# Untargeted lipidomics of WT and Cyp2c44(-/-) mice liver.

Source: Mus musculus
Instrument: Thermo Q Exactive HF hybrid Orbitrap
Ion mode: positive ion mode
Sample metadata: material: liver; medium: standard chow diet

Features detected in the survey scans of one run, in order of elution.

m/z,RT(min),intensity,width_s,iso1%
496.3115,1.74,1.1e6,26,-
413.2530,1.74,1.0e6,20,-
434.2380,1.76,1.0e7,25,21
404.2640,1.76,6.5e6,23,24
430.2430,1.76,5.5e6,27,26
328.2116,1.76,4.3e6,21,23
246.2427,1.76,3.7e6,3,-
239.1641,1.76,3.6e6,25,-
522.2904,1.76,3.4e6,26,32
486.2692,1.76,2.2e6,30,-
560.3067,1.76,1.7e6,34,-
207.1015,1.76,1.3e6,4,-
539.2825,1.76,1.1e6,27,-
410.2535,1.76,9.8e5,12,-
405.2480,1.77,1.3e6,6,-
506.2952,1.78,6.2e6,22,27
314.1960,1.78,4.4e6,19,-
462.2691,1.78,4.2e6,44,-
329.1958,1.78,4.1e6,29,-
227.1641,1.78,2.2e6,13,-
293.1744,1.78,2.1e6,34,-
534.2904,1.78,1.8e6,49,-
399.1413,1.78,1.1e6,8,-
312.1801,1.78,1.1e6,10,-
281.1747,1.80,4.2e6,15,-
401.1569,1.80,4.2e6,6,-
444.2584,1.80,3.2e6,38,-
370.2211,1.80,2.4e6,24,-
456.2577,1.80,1.5e6,30,-
244.1908,1.80,1.5e6,14,-
259.1540,1.80,1.0e6,3,-
434.2744,1.81,8.1e6,12,24
271.1539,1.81,8.1e6,25,14
344.2430,1.81,5.0e6,23,22
366.2483,1.81,2.3e6,7,-
225.1848,1.81,1.7e6,7,-
235.1692,1.81,1.6e6,23,-
568.3333,1.81,1.6e6,28,-
298.2012,1.81,1.5e6,5,-
341.1957,1.82,6.8e6,22,-
304.2117,1.82,6.0e6,18,16
400.2322,1.82,5.3e6,28,23
474.2691,1.82,5.0e6,34,-
359.2063,1.82,4.9e6,14,-
372.2376,1.82,4.4e6,25,23
367.2111,1.82,3.0e6,35,-
332.2233,1.82,2.0e6,5,-
546.2903,1.82,1.7e6,35,-
463.2717,1.82,1.4e6,34,-
475.2896,1.82,1.4e6,15,-
301.2008,1.82,1.2e6,8,-
316.2482,1.82,1.1e6,3,-
458.2742,1.84,3.9e6,48,-
362.2532,1.84,3.3e6,10,-
478.2641,1.84,3.3e6,43,-
326.1955,1.84,1.3e6,19,-
500.2848,1.84,1.3e6,32,-
412.2317,1.84,9.9e5,19,-
314.2324,1.85,4.2e6,7,-
297.2061,1.85,4.0e6,10,-
257.1746,1.85,3.8e6,6,-
300.2169,1.85,3.4e6,7,-
421.2428,1.85,3.1e6,7,-
363.2374,1.85,1.6e6,4,-
622.3441,1.85,1.5e6,24,-
495.2977,1.85,1.4e6,25,-
448.2536,1.87,9.1e6,32,25
283.1903,1.87,4.9e6,7,19
363.2012,1.87,3.6e6,9,-
528.2798,1.87,1.8e6,7,-
265.1797,1.87,1.5e6,26,-
360.2739,1.87,1.4e6,4,-
258.2064,1.88,4.4e6,7,-
209.1535,1.88,2.2e6,24,-
428.2631,1.88,2.1e6,32,-
249.1482,1.88,1.9e6,10,-
459.2771,1.88,1.3e6,24,-
460.2710,1.88,1.1e6,5,-
476.2849,1.89,6.9e6,44,27
494.2956,1.89,5.1e6,27,-
241.1798,1.89,4.7e6,9,15
295.1904,1.89,3.7e6,59,-
414.2480,1.89,3.6e6,31,-
385.2216,1.89,3.5e6,47,-
251.1641,1.89,3.5e6,29,-
478.3006,1.89,3.1e6,32,-
223.1692,1.89,2.8e6,13,-
403.2325,1.89,2.5e6,11,-
518.2950,1.89,2.3e6,45,-
530.2952,1.89,1.9e6,42,-
325.2010,1.91,5.8e6,38,-
342.2272,1.91,3.6e6,23,21
339.2166,1.91,2.7e6,17,-
461.2741,1.91,2.7e6,12,-
276.2169,1.91,1.9e6,6,-
356.2425,1.91,1.5e6,26,-
470.2742,1.91,1.3e6,29,-
441.1883,1.91,1.2e6,20,-
421.2790,1.91,1.1e6,4,-
412.2687,1.92,2.7e6,5,-
304.2482,1.92,2.4e6,3,-
447.2772,1.92,9.9e5,35,-
272.1857,1.94,9.0e6,5,14
279.0933,1.94,5.0e6,3,-
564.3015,1.94,3.0e6,26,33
577.2809,1.94,2.9e6,3,-
479.2846,1.94,1.8e6,7,-
290.2325,1.94,1.6e6,4,-
429.2476,1.94,1.3e6,27,-
348.2377,1.95,2.3e6,26,-
405.2481,1.95,1.8e6,8,-
401.2530,1.95,1.6e6,28,-
526.2847,1.96,4.7e6,5,27
358.2587,1.98,6.1e6,5,22
341.2323,1.98,5.6e6,5,-
378.2486,1.98,4.5e6,34,24
348.2188,1.98,2.5e6,6,-
270.2065,1.98,1.5e6,8,-
290.1962,2.00,1.0e7,6,-
506.2599,2.00,2.8e6,36,24
398.2528,2.00,1.4e6,39,-
519.3162,2.00,1.2e6,15,-
620.3287,2.00,1.0e6,29,-
330.2275,2.01,7.3e6,17,17
369.2270,2.01,3.6e6,27,-
472.2899,2.01,3.3e6,25,24
388.2690,2.01,3.1e6,37,24
550.3217,2.01,3.1e6,63,30
532.3110,2.01,3.0e6,55,29
309.2060,2.01,2.7e6,41,-
566.3177,2.01,2.5e6,32,40
387.2376,2.01,2.5e6,10,-
353.2321,2.01,2.4e6,24,-
606.3483,2.01,1.8e6,42,-
370.2582,2.01,1.8e6,20,-
536.3060,2.01,1.7e6,38,47
588.3378,2.01,1.6e6,29,-
486.3050,2.01,1.5e6,26,-
574.3215,2.01,1.3e6,28,-
279.1954,2.01,1.2e6,54,-
410.2539,2.01,1.2e6,6,-
552.3018,2.01,1.2e6,27,-
406.2797,2.01,1.1e6,18,-
572.3429,2.01,1.0e6,38,-
634.3442,2.01,9.8e5,26,-
416.2638,2.03,7.1e6,30,24
426.3210,2.03,5.9e6,3,-
492.2798,2.03,5.9e6,42,27
490.3003,2.03,5.3e6,27,28
386.2533,2.03,5.1e6,40,21
460.2900,2.03,4.7e6,46,24
343.2117,2.03,4.4e6,5,-
510.2904,2.03,3.6e6,8,38
386.2899,2.03,3.4e6,6,-
534.3265,2.03,3.3e6,39,27
548.3058,2.03,3.1e6,34,27
474.3055,2.03,3.1e6,36,30
327.2166,2.03,3.0e6,25,-
316.2483,2.03,2.9e6,6,-
402.2847,2.03,2.7e6,31,28
584.3317,2.03,2.7e6,7,-
383.2426,2.03,2.7e6,47,-
319.2267,2.03,2.6e6,4,-
332.2430,2.03,2.6e6,24,-
546.3264,2.03,2.6e6,28,31
351.2163,2.03,2.6e6,41,-
442.2425,2.03,2.6e6,8,-
516.3159,2.03,2.5e6,42,-
444.2949,2.03,2.5e6,37,30
458.3106,2.03,2.4e6,16,-
430.2792,2.03,2.4e6,43,32
335.2216,2.03,2.4e6,8,-
548.3420,2.03,2.4e6,21,-
518.3312,2.03,2.3e6,15,-
384.2368,2.03,2.3e6,45,-
502.3000,2.03,2.3e6,31,38
442.2790,2.03,2.1e6,40,-
590.3538,2.03,2.1e6,34,-
530.3312,2.03,2.0e6,17,-
302.2326,2.03,1.9e6,21,-
460.3265,2.03,1.9e6,10,-
443.2630,2.03,1.8e6,29,-
385.2583,2.03,1.8e6,11,-
608.3641,2.03,1.8e6,21,-
504.3150,2.03,1.8e6,32,-
425.2527,2.03,1.8e6,54,-
404.3003,2.03,1.7e6,3,-
448.2901,2.03,1.7e6,38,-
532.3464,2.03,1.7e6,16,-
552.3372,2.03,1.7e6,24,-
445.2791,2.03,1.7e6,21,-
492.3155,2.03,1.7e6,29,-
544.3109,2.03,1.6e6,32,-
576.3376,2.03,1.6e6,30,-
329.2323,2.03,1.6e6,21,-
488.3199,2.03,1.6e6,20,-
620.3645,2.03,1.6e6,25,-
281.2112,2.03,1.6e6,42,-
624.3597,2.03,1.6e6,23,-
446.3105,2.03,1.5e6,13,-
427.2684,2.03,1.5e6,18,-
384.2739,2.03,1.5e6,13,-
476.3211,2.03,1.5e6,11,-
432.2947,2.03,1.5e6,17,-
560.3424,2.03,1.5e6,18,-
414.2843,2.03,1.5e6,34,-
536.3406,2.03,1.5e6,17,-
604.3328,2.03,1.4e6,41,-
367.2479,2.03,1.4e6,80,-
604.3689,2.03,1.4e6,19,-
502.3358,2.03,1.4e6,11,-
442.3157,2.03,1.4e6,35,-
592.3326,2.03,1.3e6,39,-
355.2480,2.03,1.3e6,5,-
618.3492,2.03,1.3e6,25,-
500.3209,2.03,1.3e6,53,-
456.2948,2.03,1.3e6,50,-
662.3753,2.03,1.2e6,21,-
369.2632,2.03,1.2e6,5,-
409.2579,2.03,1.2e6,62,-
291.1960,2.03,1.2e6,10,-
592.3694,2.03,1.2e6,22,-
394.2588,2.03,1.2e6,5,-
472.3264,2.03,1.2e6,5,-
459.2950,2.03,1.2e6,10,-
485.2733,2.03,1.2e6,5,-
558.3268,2.03,1.2e6,20,-
602.3530,2.03,1.2e6,17,-
457.2790,2.03,1.2e6,31,-
441.2842,2.03,1.2e6,15,-
516.3511,2.03,1.1e6,7,-
588.3727,2.03,1.1e6,10,-
481.2781,2.03,1.1e6,15,-
397.2584,2.03,1.1e6,11,-
636.3594,2.03,1.1e6,28,-
528.3160,2.03,1.1e6,24,-
376.2691,2.03,1.1e6,16,-
390.2850,2.03,1.1e6,8,-
428.3000,2.03,1.1e6,81,-
501.3051,2.03,1.1e6,20,-
664.3910,2.03,1.1e6,22,-
350.2536,2.03,1.0e6,5,-
303.2315,2.03,1.0e6,12,-
420.2948,2.03,1.0e6,4,-
544.3471,2.03,1.0e6,7,-
646.3805,2.03,1.0e6,16,-
578.3543,2.03,9.9e5,18,-
326.2051,2.03,9.9e5,19,-
680.3856,2.03,9.9e5,18,-
313.2009,2.04,4.2e6,30,-
422.2749,2.04,3.6e6,5,34
416.3001,2.04,3.5e6,4,-
285.2060,2.04,3.1e6,7,-
311.2216,2.04,2.9e6,33,-
346.2585,2.04,2.8e6,10,-
299.2217,2.04,2.5e6,6,-
374.2899,2.04,2.3e6,11,-
267.1954,2.04,2.0e6,18,-
462.3059,2.04,1.8e6,47,-
430.3159,2.04,1.6e6,56,-
463.2898,2.04,1.6e6,4,-
371.2428,2.04,1.5e6,34,-
327.2530,2.04,1.4e6,7,-
514.3000,2.04,1.3e6,47,-
239.2006,2.04,1.3e6,4,-
574.3591,2.04,1.3e6,19,-
419.2273,2.05,2.2e6,7,-
477.2688,2.05,2.0e6,8,-
328.2481,2.07,2.3e6,30,-
272.2220,2.08,9.5e6,8,-
237.1849,2.08,5.4e6,8,17
225.1961,2.08,2.1e6,8,-
300.2533,2.08,1.2e6,7,-
457.1829,2.08,1.1e6,8,-
277.1434,2.10,1.6e6,12,-
269.2112,2.15,1.8e6,50,-
535.3105,2.15,1.1e6,14,-
289.1845,2.18,9.9e5,10,-
326.1962,2.20,2.0e6,10,-
213.1848,2.22,1.5e6,8,-
310.2012,2.22,1.3e6,9,-
237.1486,2.25,3.8e6,10,17
399.1415,2.25,2.7e6,7,17
494.2595,2.25,1.9e6,14,-
352.1967,2.25,1.3e6,10,-
383.1676,2.25,1.2e6,8,-
219.1380,2.27,3.6e6,8,14
323.2217,2.27,1.7e6,12,-
415.2113,2.27,1.2e6,11,-
461.2741,2.29,1.8e6,11,-
249.2061,2.30,2.0e6,8,-
345.1910,2.30,1.7e6,9,-
228.1959,2.30,1.5e6,12,-
286.2378,2.30,1.2e6,55,-
313.2373,2.32,9.0e6,13,18
432.2381,2.32,3.0e6,11,27
305.1745,2.32,1.7e6,9,-
330.2639,2.34,9.4e6,13,21
274.2741,2.34,7.9e6,9,18
320.2069,2.36,5.1e6,9,13
577.2807,2.36,2.1e6,15,42
316.2483,2.37,3.5e6,11,17
267.2319,2.39,2.6e6,11,19
340.2117,2.41,3.4e6,7,19
225.1850,2.41,1.5e6,16,-
265.2163,2.41,1.2e6,24,-
345.1671,2.41,1.2e6,7,-
325.2374,2.43,2.3e6,11,18
342.2637,2.43,1.6e6,11,-
356.2794,2.46,2.7e6,11,22
339.2530,2.48,1.3e6,13,-
244.2272,2.50,5.5e6,8,15
337.2372,2.51,1.3e6,46,-
333.2060,2.53,1.6e6,12,20
368.2424,2.53,1.4e6,10,-
358.2015,2.53,1.0e6,7,-
300.2534,2.55,5.0e6,13,20
283.2269,2.55,2.8e6,26,18
273.1849,2.57,2.6e6,13,21
277.1795,2.57,1.1e6,49,-
403.2326,2.59,2.2e6,10,-
388.3058,2.59,1.4e6,20,22
394.2588,2.59,1.3e6,18,-
420.2591,2.61,6.9e6,14,-
436.2539,2.61,4.5e6,14,-
221.1537,2.61,2.9e6,11,17
318.2640,2.61,1.8e6,18,-
286.2742,2.63,6.8e6,12,19
313.3214,2.63,1.5e6,14,-
288.2897,2.64,2.1e6,13,21
332.2797,2.70,7.2e6,11,20
230.2480,2.70,1.6e6,12,-
319.2269,2.74,1.5e6,22,23
312.2534,2.75,1.4e6,9,-
326.2148,2.75,1.2e6,9,-
363.2526,2.77,1.1e6,24,-
295.2270,2.79,7.6e6,11,19
383.2792,2.79,1.5e6,11,-
400.3056,2.81,2.6e6,12,24
293.1748,2.83,2.1e6,10,19
372.2742,2.87,2.1e6,66,22
325.2375,2.89,1.4e6,23,-
207.1380,2.91,3.6e6,8,14
414.3212,2.98,1.7e6,23,28
327.0783,3.00,3.4e6,9,20
344.1048,3.00,1.1e6,7,-
294.2066,3.02,2.3e6,10,20
221.1174,3.02,1.9e6,10,-
342.3003,3.02,1.7e6,9,21
277.1799,3.02,1.5e6,10,17
416.3371,3.04,1.5e6,15,26
314.2691,3.06,9.0e6,9,20
279.2320,3.06,1.8e6,11,19
370.2949,3.08,1.1e6,47,-
378.2640,3.10,1.1e6,11,-
312.2898,3.13,1.4e6,11,-
327.2532,3.17,2.8e6,11,14
344.2796,3.17,1.6e6,15,22
309.2426,3.17,1.1e6,16,-
311.2582,3.19,1.2e6,13,-
304.3000,3.21,2.4e6,11,22
317.2112,3.23,1.3e6,9,20
566.3241,3.27,3.1e6,8,35
293.2113,3.27,1.7e6,19,19
458.3473,3.27,9.8e5,23,28
570.2828,3.30,4.7e6,8,31
353.2687,3.32,1.1e6,49,-
440.3367,3.36,2.4e6,12,28
348.2382,3.36,1.0e6,9,-
394.2438,3.36,1.0e6,28,-
524.2763,3.38,1.9e6,8,30
221.1173,3.40,7.0e6,8,14
277.1799,3.40,3.1e6,8,19
315.1357,3.40,1.5e6,7,24
203.1064,3.40,1.4e6,8,-
314.2325,3.40,1.3e6,9,-
322.2375,3.40,1.2e6,7,-
500.2767,3.42,8.9e6,8,27
298.2741,3.42,3.4e6,10,20
255.2319,3.44,2.0e6,10,18
638.3315,3.46,2.4e6,8,34
621.3046,3.46,1.2e6,8,31
302.3055,3.47,3.8e6,10,19
380.2791,3.47,1.5e6,8,22
546.2819,3.47,1.2e6,8,33
566.3229,3.47,1.1e6,9,35
319.2269,3.51,2.7e6,9,22
343.1542,3.51,2.6e6,10,21
301.2163,3.51,1.7e6,10,23
542.3236,3.53,7.9e6,8,30
570.2828,3.53,3.1e6,8,30
360.1808,3.53,2.7e6,11,23
352.2481,3.53,2.0e6,8,24
371.3268,3.57,1.7e6,7,-
372.3109,3.58,9.3e6,16,22
355.2844,3.58,6.0e6,12,21
377.2662,3.58,2.2e6,12,19
428.3367,3.58,1.5e6,51,28
518.3237,3.60,8.4e6,11,30
267.2320,3.60,4.2e6,16,19
